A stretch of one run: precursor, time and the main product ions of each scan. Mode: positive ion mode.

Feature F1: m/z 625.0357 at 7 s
m/z | INTENSITY
623.0309 | 35
622.0279 | 100
558.0135 | 5
541.0070 | 5
540.0049 | 17
477.9893 | 6
475.9957 | 5
455.9859 | 4
393.9713 | 5

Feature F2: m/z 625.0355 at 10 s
m/z | INTENSITY
623.0306 | 33
622.0278 | 100
558.0167 | 6
541.0079 | 4
540.0044 | 18
477.9883 | 7
475.9929 | 5
393.9712 | 6

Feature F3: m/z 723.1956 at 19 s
m/z | INTENSITY
623.0299 | 4
622.0296 | 21
383.0773 | 12
382.0836 | 13
381.0791 | 100
248.8965 | 7
104.0701 | 8

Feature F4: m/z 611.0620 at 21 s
m/z | INTENSITY
381.0796 | 8
344.8616 | 12
284.8377 | 7
270.9445 | 20
268.9462 | 100
250.9373 | 7
202.8924 | 6
188.9364 | 8
178.9500 | 12
164.9364 | 8

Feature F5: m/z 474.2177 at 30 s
m/z | INTENSITY
330.0565 | 9
233.1490 | 7
230.9913 | 10
134.0426 | 6
133.1045 | 7
133.0603 | 15
132.1014 | 100
130.0471 | 5
127.0352 | 5
86.0962 | 29

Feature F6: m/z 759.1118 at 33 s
m/z | INTENSITY
623.0308 | 20
622.0276 | 100
138.0907 | 19
121.0645 | 36

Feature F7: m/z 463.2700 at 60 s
m/z | INTENSITY
463.2672 | 100
455.2592 | 29
454.7602 | 30
427.7502 | 32
332.2088 | 20
186.1222 | 25
181.0560 | 21
141.1068 | 22
129.1024 | 19
115.0871 | 19

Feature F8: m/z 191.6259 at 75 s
m/z | INTENSITY
156.0758 | 12
128.0500 | 14
112.0863 | 5
111.0744 | 11
110.0712 | 100
93.0449 | 11
83.0601 | 7

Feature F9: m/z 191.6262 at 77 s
m/z | INTENSITY
156.0768 | 19
146.0601 | 6
128.0495 | 5
111.0730 | 6
110.0713 | 100
95.0598 | 9
93.0453 | 21
83.0598 | 15

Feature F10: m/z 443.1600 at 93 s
m/z | INTENSITY
443.1579 | 51
283.1003 | 16
282.1111 | 20
281.1052 | 100
194.1028 | 11
144.0549 | 13
129.1010 | 11
123.0780 | 38
122.0713 | 57
81.0477 | 10

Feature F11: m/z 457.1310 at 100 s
m/z | INTENSITY
457.1297 | 100
326.1011 | 12
317.0830 | 17
231.0444 | 10
162.0282 | 13
159.9792 | 10
152.0866 | 15
136.9932 | 9
132.1015 | 23
105.0545 | 13

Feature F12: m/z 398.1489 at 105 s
m/z | INTENSITY
287.1166 | 11
250.1069 | 30
249.0991 | 45
222.1026 | 18
221.1032 | 100
177.0910 | 22
176.0818 | 54
166.0611 | 16
136.0596 | 16
110.0707 | 67

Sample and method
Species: Solanum tuberosum
MS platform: maXis Impact
Method: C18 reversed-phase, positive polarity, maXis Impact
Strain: Atlantic
Flesh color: White
Treatment: Baked
Material: potato tuber
Dataset: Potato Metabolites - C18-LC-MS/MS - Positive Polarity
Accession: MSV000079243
